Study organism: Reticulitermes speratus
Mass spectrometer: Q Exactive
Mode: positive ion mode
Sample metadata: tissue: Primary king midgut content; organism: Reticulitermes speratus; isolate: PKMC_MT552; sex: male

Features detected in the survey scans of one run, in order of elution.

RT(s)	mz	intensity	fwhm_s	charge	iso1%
2310	230.248	2.1e4	36	-	-
2310	515.179	2.1e4	54	-	-
2312	591.496	1.0e5	12	-	-
2312	847.628	5.6e4	41	-	-
2312	844.678	4.7e4	28	-	-
2312	742.619	4.1e4	16	-	-
2312	845.627	3.2e4	20	-	-
2312	902.730	2.9e4	41	-	-
2312	270.279	2.6e4	194	-	-
2314	664.552	7.3e4	10	-	-
2314	304.234	3.5e4	18	-	-
2316	679.432	4.9e4	14	-	-
2316	731.523	2.7e4	16	-	-
2316	659.408	2.5e4	10	-	-
2316	399.980	2.5e4	33	-	-
2316	801.625	2.3e4	18	-	-
2317	710.594	9.4e4	14	1	40
2317	769.596	9.2e4	22	1	56
2317	702.567	5.2e4	8	-	-
2317	824.697	4.6e4	26	1	67
2317	805.595	4.4e4	25	-	-
2317	690.567	4.1e4	8	-	-
2317	916.570	3.2e4	51	-	-
2317	423.777	2.6e4	17	-	-
2317	624.593	2.5e4	10	-	-
2317	262.069	2.3e4	10	-	-
2317	387.952	2.2e4	50	-	-
2317	556.531	2.2e4	10	-	-
2317	237.148	2.1e4	96	-	-
2317	264.961	2.1e4	91	-	-
2319	816.648	7.7e4	13	1	72
2319	747.553	6.3e4	25	1	43
2319	847.714	6.1e4	10	-	-
2319	254.881	2.8e4	157	-	-
2319	698.593	2.5e4	23	-	-
2319	348.922	2.5e4	50	-	-
2319	533.843	2.0e4	34	-	-
2322	784.665	8.1e4	37	1	60
2322	313.273	7.6e4	13	-	-
2322	872.543	4.1e4	53	-	-
